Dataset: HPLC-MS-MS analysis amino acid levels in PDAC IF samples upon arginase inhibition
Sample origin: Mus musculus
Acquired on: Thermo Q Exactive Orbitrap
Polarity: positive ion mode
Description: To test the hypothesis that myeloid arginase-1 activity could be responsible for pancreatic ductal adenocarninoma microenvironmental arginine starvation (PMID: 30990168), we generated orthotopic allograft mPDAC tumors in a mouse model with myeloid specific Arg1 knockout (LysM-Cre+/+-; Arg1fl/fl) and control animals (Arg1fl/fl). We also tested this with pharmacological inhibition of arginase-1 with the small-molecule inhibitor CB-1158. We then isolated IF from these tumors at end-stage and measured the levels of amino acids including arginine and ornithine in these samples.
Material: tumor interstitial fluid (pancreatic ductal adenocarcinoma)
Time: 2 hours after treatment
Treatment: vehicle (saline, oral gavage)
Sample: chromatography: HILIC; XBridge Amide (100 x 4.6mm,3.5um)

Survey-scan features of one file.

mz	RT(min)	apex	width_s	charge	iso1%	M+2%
113.1072	7.10	2.8e5	31	-	-	-
169.0607	7.10	5.2e4	20	-	-	-
189.0867	7.10	2.9e4	9	-	-	-
276.1802	7.12	3.5e5	6	1	12	-
190.1070	7.12	2.2e5	12	-	-	-
60.0639	7.12	2.1e5	26	-	-	-
106.0861	7.12	1.8e5	41	-	-	-
275.1097	7.12	1.2e5	6	-	-	-
270.1542	7.12	1.2e5	7	-	-	-
138.0428	7.12	1.1e5	6	-	-	-
130.0611	7.12	9.2e4	6	-	-	-
114.0548	7.12	8.1e4	61	-	-	-
253.1280	7.12	6.9e4	7	-	-	-
222.0968	7.12	6.9e4	15	-	-	-
60.0574	7.12	6.9e4	40	-	-	-
204.0865	7.12	5.8e4	14	-	-	-
127.0726	7.12	5.8e4	13	-	-	-
134.0269	7.12	5.4e4	4	-	-	-
135.0876	7.12	4.8e4	18	-	-	-
256.1177	7.12	4.5e4	6	-	-	-
299.2575	7.12	3.9e4	14	-	-	-
291.0696	7.15	6.4e5	7	1	12	-
218.1860	7.15	3.6e5	6	-	-	-
159.0915	7.15	3.5e5	10	-	-	-
146.0598	7.15	3.2e5	10	1	14	-
132.0811	7.15	2.1e5	10	-	-	-
246.2060	7.15	1.7e5	30	-	-	-
177.1017	7.15	1.5e5	10	-	-	-
159.0762	7.15	1.3e5	25	-	-	-
286.1504	7.15	1.2e5	7	-	-	-
385.3160	7.15	1.2e5	9	-	-	-
200.0847	7.15	1.2e5	9	-	-	-
281.0086	7.15	1.0e5	7	-	-	-
185.1280	7.15	8.1e4	13	-	-	-
170.0600	7.15	7.1e4	7	-	-	-
238.9867	7.15	5.3e4	6	-	-	-
73.0760	7.15	5.3e4	21	-	-	-
183.0244	7.15	5.3e4	10	-	-	-
186.1120	7.15	4.9e4	21	-	-	-
200.0423	7.15	4.5e4	6	-	-	-
156.1379	7.15	4.1e4	23	-	-	-
183.0761	7.15	3.6e4	7	-	-	-
217.1395	7.17	5.5e5	8	-	-	-
111.0809	7.17	5.1e5	8	-	-	-
207.1122	7.17	3.1e5	8	-	-	-
144.0805	7.17	2.8e5	8	-	-	-
265.0345	7.17	2.6e5	7	-	-	-
402.2115	7.17	2.6e5	6	-	-	-
249.0607	7.17	2.1e5	11	-	-	-
206.0945	7.17	1.9e5	8	-	-	-
303.0648	7.17	1.8e5	7	-	-	-
264.0539	7.17	1.6e5	7	-	-	-
177.1191	7.17	1.3e5	4	-	-	-
213.9340	7.17	1.0e5	10	-	-	-
201.1117	7.17	9.4e4	48	-	-	-
436.2527	7.17	7.6e4	58	-	-	-
338.9668	7.17	6.9e4	7	-	-	-
296.0624	7.17	6.5e4	6	-	-	-
182.0811	7.17	6.4e4	15	-	-	-
170.1172	7.17	6.3e4	33	-	-	-
98.9747	7.17	6.2e4	11	-	-	-
185.0919	7.17	6.0e4	35	-	-	-
371.3010	7.17	5.5e4	7	-	-	-
259.0595	7.17	5.1e4	7	-	-	-
168.1228	7.17	3.6e4	7	-	-	-
169.0841	7.19	6.4e5	8	-	-	-
243.0527	7.19	4.3e5	10	-	-	-
118.0649	7.19	3.6e5	10	-	-	-
158.0897	7.19	3.1e5	8	-	-	-
167.0833	7.19	3.0e5	8	-	-	-
140.0792	7.19	2.9e5	8	-	-	-
174.1066	7.19	2.8e5	8	-	-	-
149.0595	7.19	2.7e5	8	-	-	-
152.1074	7.19	2.6e5	8	-	-	-
199.1162	7.19	2.6e5	8	-	-	-
289.1865	7.19	2.6e5	6	-	-	-
131.0492	7.19	2.5e5	8	-	-	-
274.0811	7.19	2.4e5	7	-	-	-
103.0541	7.19	2.4e5	7	-	-	-
190.9961	7.19	2.3e5	10	-	-	-
190.0861	7.19	2.2e5	8	-	-	-
226.0238	7.19	2.1e5	8	-	-	-
114.0724	7.19	1.7e5	10	-	-	-
231.1335	7.19	1.6e5	7	-	-	-
312.0367	7.19	9.5e4	6	-	-	-
107.0489	7.19	9.2e4	8	-	-	-
197.9600	7.19	9.1e4	10	-	-	-
75.0570	7.19	8.9e4	72	-	-	-
294.0091	7.19	7.8e4	11	-	-	-
174.1126	7.19	7.1e4	24	-	-	-
309.9831	7.19	7.0e4	6	-	-	-
322.9930	7.19	6.7e4	10	-	-	-
181.0969	7.19	4.1e4	20	-	-	-
110.0712	7.19	3.9e4	13	-	-	-
291.1794	7.19	3.5e4	10	-	-	-
258.0735	7.22	6.5e5	8	-	-	-
130.0650	7.22	4.3e5	13	-	-	-
140.1251	7.22	3.6e5	6	-	-	-
132.0940	7.22	3.1e5	13	-	-	-
132.1573	7.22	3.0e5	15	-	-	-
209.1017	7.22	2.6e5	8	-	-	-
236.0508	7.22	2.4e5	10	-	-	-
278.1705	7.22	2.2e5	8	-	-	-
170.1284	7.22	2.0e5	28	-	-	-
210.0495	7.22	2.0e5	7	-	-	-
132.0833	7.22	1.9e5	8	-	-	-
226.1279	7.22	1.4e5	7	-	-	-
432.7306	7.22	1.1e5	11	-	-	-
230.0332	7.22	8.2e4	7	-	-	-
185.1644	7.22	7.9e4	20	-	-	-
405.1746	7.22	7.4e4	6	-	-	-
287.1249	7.22	7.2e4	8	-	-	-
247.0576	7.22	7.1e4	7	-	-	-
121.0777	7.22	6.8e4	6	-	-	-
267.9890	7.22	6.7e4	10	-	-	-
137.9482	7.22	6.1e4	13	-	-	-
252.0248	7.22	5.9e4	11	-	-	-
202.1074	7.22	5.3e4	17	-	-	-
121.1005	7.22	3.9e4	17	-	-	-
170.0810	7.24	3.4e5	10	-	-	-
271.0960	7.24	2.1e5	10	-	-	-
174.1316	7.24	1.4e5	17	-	-	-
176.0957	7.24	1.4e5	7	-	-	-
139.1294	7.24	1.4e5	17	-	-	-
418.2048	7.24	1.3e5	8	-	-	-
139.1060	7.24	1.3e5	13	-	-	-
231.0836	7.24	1.3e5	10	-	-	-
290.1163	7.24	1.2e5	10	-	-	-
408.1770	7.24	1.0e5	11	-	-	-
304.1657	7.24	9.8e4	8	-	-	-
172.8515	7.24	7.7e4	16	-	-	-
198.0523	7.24	6.5e4	30	-	-	-
87.0921	7.24	6.2e4	8	-	-	-
109.0760	7.24	4.9e4	20	-	-	-
194.1281	7.24	4.7e4	8	-	-	-
178.1434	7.24	3.8e4	8	-	-	-
209.0916	7.26	5.6e5	11	1	14	-
139.1113	7.26	4.0e5	18	-	-	-
223.0338	7.26	1.9e5	8	-	-	-
160.0966	7.26	1.0e5	17	-	-	-
255.1185	7.26	9.6e4	20	-	-	-
361.1633	7.26	9.5e4	10	-	-	-
219.1223	7.26	8.4e4	34	-	-	-
259.1050	7.26	8.3e4	6	-	-	-
381.1785	7.26	8.0e4	6	-	-	-
116.8908	7.26	7.7e4	25	-	-	-
422.1938	7.26	7.1e4	21	-	-	-
172.1191	7.26	6.9e4	23	-	-	-
239.0077	7.26	6.7e4	6	-	-	-
230.0697	7.26	6.3e4	17	-	-	-
290.0907	7.26	5.9e4	7	-	-	-
127.1230	7.26	5.8e4	28	-	-	-
432.2370	7.26	4.4e4	27	-	-	-
374.1929	7.29	7.8e5	14	-	-	-
139.1235	7.29	6.6e5	23	-	-	-
317.2178	7.29	4.3e5	8	-	-	-
80.9478	7.29	4.3e5	44	-	-	-
305.1622	7.29	3.3e5	10	-	-	-
98.9186	7.29	2.6e5	16	-	-	-
259.1650	7.29	2.1e5	11	-	-	-
228.1956	7.29	1.6e5	31	-	-	-
332.1462	7.29	1.4e5	7	-	-	-
292.1321	7.29	1.3e5	11	-	-	-
245.0159	7.29	1.2e5	8	-	-	-
170.8540	7.29	1.0e5	33	-	-	-
350.1844	7.29	9.9e4	8	-	-	-
129.0657	7.29	8.9e4	46	-	-	-
252.0150	7.29	6.1e4	25	-	-	-
349.1864	7.29	4.0e4	11	-	-	-
192.2308	7.29	3.5e4	14	-	-	-
180.1453	7.31	8.0e5	18	-	-	-
88.0756	7.31	2.4e5	175	-	-	-
100.0756	7.31	1.9e5	37	-	-	-
260.9895	7.31	1.8e5	8	-	-	-
301.1516	7.31	1.6e5	15	-	-	-
279.1334	7.31	1.3e5	14	-	-	-
152.9748	7.31	9.3e4	14	-	-	-
217.1180	7.31	8.9e4	10	-	-	-
276.9634	7.31	8.0e4	7	-	-	-
360.9945	7.31	7.3e4	13	-	-	-
111.0552	7.31	5.7e4	26	-	-	-
434.1213	7.31	5.7e4	8	-	-	-
382.2131	7.31	4.9e4	10	-	-	-
395.1945	7.31	4.9e4	21	-	-	-
125.1071	7.31	4.8e4	25	-	-	-
87.0933	7.31	4.7e4	10	-	-	-
303.0364	7.33	7.2e5	17	1	10	8
132.1085	7.33	5.1e5	20	-	-	-
104.0704	7.33	3.7e5	39	-	-	-
319.0104	7.33	3.3e5	18	1	14	14
331.9879	7.33	1.8e5	13	-	-	-
318.1905	7.33	1.2e5	14	-	-	-
131.0814	7.33	7.6e4	18	-	-	-
410.7174	7.33	7.5e4	11	-	-	-
172.1327	7.33	6.2e4	14	-	-	-
208.1621	7.33	5.7e4	77	-	-	-
168.1231	7.33	4.3e4	10	-	-	-
269.1067	7.33	4.2e4	10	-	-	-
287.0625	7.36	5.4e5	18	-	-	-
487.1777	7.36	3.5e5	7	1	21	-
124.0869	7.36	3.2e5	28	-	-	-
136.0616	7.36	2.7e5	152	-	-	-
158.1648	7.36	2.1e5	24	-	-	-
230.1382	7.36	1.7e5	10	-	-	-
262.2009	7.36	1.5e5	28	-	-	-
116.1070	7.36	1.5e5	24	-	-	-
470.3690	7.36	1.3e5	10	-	-	-
203.0315	7.36	9.6e4	10	-	-	-
276.1009	7.36	8.8e4	6	-	-	-
89.1072	7.36	7.8e4	27	-	-	-
187.0363	7.36	7.5e4	15	-	-	-
184.1805	7.36	6.5e4	37	-	-	-
183.1123	7.36	6.2e4	8	-	-	-
157.0969	7.36	5.9e4	31	-	-	-
257.0740	7.36	5.6e4	8	-	-	-
238.0931	7.36	4.9e4	9	-	-	-
260.1253	7.36	4.7e4	10	-	-	-
340.0063	7.36	4.7e4	8	-	-	-
124.0585	7.36	4.5e4	8	-	-	-
99.0916	7.36	4.2e4	7	-	-	-
273.0480	7.38	2.6e5	10	-	-	-
340.1019	7.38	2.5e5	9	-	-	-
132.0851	7.38	2.4e5	18	-	-	-
132.1213	7.38	1.6e5	7	-	-	-
346.3306	7.38	1.2e5	27	-	-	-
187.0573	7.38	1.1e5	9	-	-	-
378.0577	7.38	6.8e4	6	-	-	-
182.1020	7.38	6.3e4	7	-	-	-
132.8118	7.38	4.7e4	7	-	-	-
135.0875	7.38	4.6e4	14	-	-	-
138.3584	7.38	4.6e4	15	-	-	-
415.2102	7.38	4.6e4	11	-	-	-
363.0486	7.38	4.6e4	9	-	-	-
300.2011	7.38	3.5e4	11	-	-	-
381.2102	7.40	6.2e5	14	-	-	-
148.0965	7.40	2.9e5	10	-	-	-
91.1068	7.40	2.2e5	20	-	-	-
246.1333	7.40	1.7e5	10	-	-	-
172.0964	7.40	1.0e5	17	-	-	-
69.0699	7.40	9.3e4	10	-	-	-
332.3222	7.40	9.1e4	24	-	-	-
375.0975	7.40	7.2e4	20	-	-	-
123.0844	7.40	6.5e4	27	-	-	-
80.0494	7.40	5.3e4	14	-	-	-
93.0649	7.40	4.9e4	91	-	-	-
153.0656	7.40	4.7e4	14	-	-	-
236.1490	7.40	4.6e4	29	-	-	-
138.1218	7.43	6.7e5	10	-	-	-
307.1216	7.43	2.7e5	14	1	21	-
139.0578	7.43	2.7e5	7	-	-	-
137.1123	7.43	2.7e5	13	-	-	-
139.1372	7.43	2.2e5	18	-	-	-
139.0988	7.43	2.0e5	10	-	-	-
375.1969	7.43	1.7e5	17	-	-	-
419.1570	7.43	1.3e5	14	-	-	-
237.0864	7.43	1.1e5	8	-	-	-
210.2665	7.43	1.1e5	20	-	-	-
154.2153	7.43	9.7e4	14	-	-	-
324.0584	7.43	9.4e4	7	-	-	-
74.0866	7.43	9.3e4	13	-	-	-
412.1401	7.43	8.8e4	15	-	-	-
132.1432	7.43	8.5e4	17	-	-	-
262.1358	7.43	7.8e4	17	-	-	-
316.0688	7.43	6.6e4	6	-	-	-
123.9406	7.43	6.5e4	20	-	-	-
274.1644	7.43	6.2e4	7	-	-	-
88.1119	7.43	5.6e4	41	-	-	-
390.1625	7.43	5.2e4	6	-	-	-
328.0459	7.43	3.9e4	13	-	-	-
379.0220	7.43	3.7e4	13	-	-	-
183.0827	7.45	7.1e5	10	-	-	-
192.0394	7.45	7.0e5	10	-	-	-
176.0656	7.45	5.4e5	10	-	-	-
208.0134	7.45	2.1e5	11	-	-	-
112.1120	7.45	2.0e5	19	-	-	-
278.1132	7.45	1.9e5	10	-	-	-
82.9448	7.45	1.4e5	37	-	-	-
368.1809	7.45	1.4e5	8	-	-	-
230.9218	7.45	1.3e5	9	-	-	-
158.0120	7.45	1.2e5	31	-	-	-
300.0950	7.45	1.2e5	9	-	-	-
147.1619	7.45	1.1e5	17	-	-	-
293.0780	7.45	1.0e5	8	-	-	-
276.1802	7.45	1.0e5	13	-	-	-
168.9486	7.45	9.0e4	19	-	-	-
223.2728	7.45	8.3e4	14	-	-	-
297.1072	7.45	7.6e4	7	-	-	-
319.0895	7.45	6.9e4	8	-	-	-
167.0125	7.45	6.8e4	17	-	-	-
160.1807	7.45	5.7e4	9	-	-	-
200.0421	7.45	5.4e4	9	-	-	-
257.0150	7.45	5.4e4	13	-	-	-
137.1889	7.45	5.3e4	11	-	-	-
227.0691	7.45	5.2e4	11	-	-	-
201.0547	7.45	5.0e4	6	-	-	-
143.0814	7.45	4.9e4	11	-	-	-
353.0733	7.45	4.7e4	6	-	-	-
117.1022	7.45	4.1e4	10	-	-	-
221.0917	7.47	5.7e5	10	1	14	-
215.0304	7.47	3.0e5	9	-	-	-
98.9186	7.47	2.6e5	24	-	-	-
214.9477	7.47	1.9e5	9	-	-	-
244.0790	7.47	1.9e5	10	-	-	-
155.0103	7.47	9.8e4	9	-	-	-
215.1386	7.47	7.3e4	23	-	-	-
158.9958	7.47	7.1e4	27	-	-	-
238.9869	7.47	5.7e4	23	-	-	-
131.0894	7.47	4.8e4	16	-	-	-
114.8926	7.50	3.3e5	38	-	-	-
260.0526	7.50	3.0e5	10	-	-	-
91.1131	7.50	1.6e5	26	-	-	-
192.1015	7.50	1.4e5	11	-	-	-
198.9739	7.50	1.3e5	7	-	-	-
175.0011	7.50	1.1e5	57	-	-	-
159.1489	7.50	8.8e4	9	-	-	-
303.2019	7.50	6.6e4	7	-	-	-
211.2729	7.52	7.5e5	19	1	11	-
166.9505	7.52	5.8e5	33	-	-	-
215.2226	7.52	3.6e5	17	-	-	-
206.0772	7.52	2.2e5	46	-	-	-
118.0785	7.52	2.1e5	13	-	-	-
240.0651	7.52	1.6e5	31	-	-	-
218.0333	7.52	1.5e5	31	-	-	-
183.1580	7.52	1.5e5	10	-	-	-
204.2199	7.52	1.0e5	16	-	-	-
204.0865	7.52	9.9e4	24	-	-	-
267.9542	7.52	8.9e4	10	-	-	-
497.4782	7.52	5.5e4	19	-	-	-
158.1172	7.55	7.5e5	11	-	-	-
115.0865	7.55	6.5e5	17	-	-	-
151.0577	7.55	2.8e5	12	-	-	-
150.0637	7.55	2.4e5	10	-	-	-
216.1703	7.55	2.4e5	9	-	-	-
254.0397	7.55	2.1e5	12	-	-	-
138.1052	7.55	1.8e5	14	-	-	-
78.9556	7.55	1.7e5	23	-	-	-
156.0633	7.55	1.7e5	9	-	-	-
285.9818	7.55	1.5e5	12	-	-	-
151.0552	7.55	1.5e5	12	-	-	-
317.0479	7.55	1.3e5	12	-	-	-
289.0524	7.55	1.2e5	12	-	-	-
122.9243	7.55	1.2e5	19	-	-	-
171.1126	7.55	1.1e5	17	-	-	-
238.0621	7.55	9.7e4	9	-	-	-
219.0972	7.55	9.6e4	9	-	-	-
156.1432	7.55	9.1e4	10	-	-	-
150.1254	7.55	7.9e4	7	-	-	-
398.1628	7.55	7.6e4	7	-	-	-
314.0603	7.55	6.4e4	9	-	-	-
165.1346	7.55	6.1e4	16	-	-	-
185.0587	7.55	6.0e4	17	-	-	-
247.0037	7.55	5.9e4	9	-	-	-
224.1125	7.55	4.5e4	14	-	-	-
275.9654	7.55	4.4e4	7	-	-	-
61.0103	7.55	4.1e4	9	-	-	-
194.0219	7.57	6.9e5	10	-	-	-
157.0712	7.57	5.3e5	10	-	-	-
140.0442	7.57	2.8e5	10	-	-	-
118.0957	7.57	1.9e5	12	-	-	-
107.0652	7.57	1.6e5	9	-	-	-
190.1546	7.57	1.2e5	14	-	-	-
276.0224	7.57	1.1e5	9	-	-	-
365.0509	7.57	1.1e5	7	-	-	-
343.0692	7.57	9.4e4	6	-	-	-
259.0597	7.57	6.7e4	30	-	-	-
111.0589	7.57	6.5e4	10	-	-	-
371.0654	7.57	6.3e4	6	-	-	-
181.0196	7.57	6.3e4	23	-	-	-
82.0262	7.57	5.9e4	36	-	-	-
108.0596	7.57	5.1e4	7	-	-	-
180.9869	7.57	4.9e4	17	-	-	-
162.0757	7.59	7.7e5	12	-	-	-
320.3012	7.59	6.0e5	7	1	19	-
177.1367	7.59	4.7e5	12	-	-	-
155.0747	7.59	4.6e5	10	-	-	-
118.0382	7.59	4.6e5	13	-	-	-
231.9834	7.59	4.5e5	10	-	-	-
263.2437	7.59	3.9e5	10	-	-	-
255.1840	7.59	3.6e5	7	-	-	-
225.9697	7.59	3.0e5	10	-	-	-
118.1017	7.59	2.8e5	9	-	-	-
157.0783	7.59	1.6e5	12	-	-	-
185.0210	7.59	1.5e5	33	-	-	-
248.0259	7.59	1.5e5	10	-	-	-
117.4900	7.59	1.4e5	7	-	-	-
118.6867	7.59	1.4e5	9	-	-	-
291.9956	7.59	1.4e5	12	-	-	-
157.0642	7.59	1.3e5	12	-	-	-
295.0660	7.59	1.1e5	12	-	-	-
232.0484	7.59	1.1e5	7	-	-	-
283.9283	7.59	9.7e4	6	-	-	-
364.2447	7.59	9.4e4	7	-	-	-
258.1697	7.59	8.8e4	10	-	-	-
328.3514	7.59	8.2e4	6	-	-	-
63.0173	7.59	7.8e4	6	-	-	-
141.0050	7.59	6.9e4	22	-	-	-
409.1821	7.59	4.3e4	14	-	-	-
176.1313	7.62	4.1e5	13	-	-	-
138.9381	7.62	3.2e5	19	-	-	-
176.1471	7.62	3.1e5	13	-	-	-
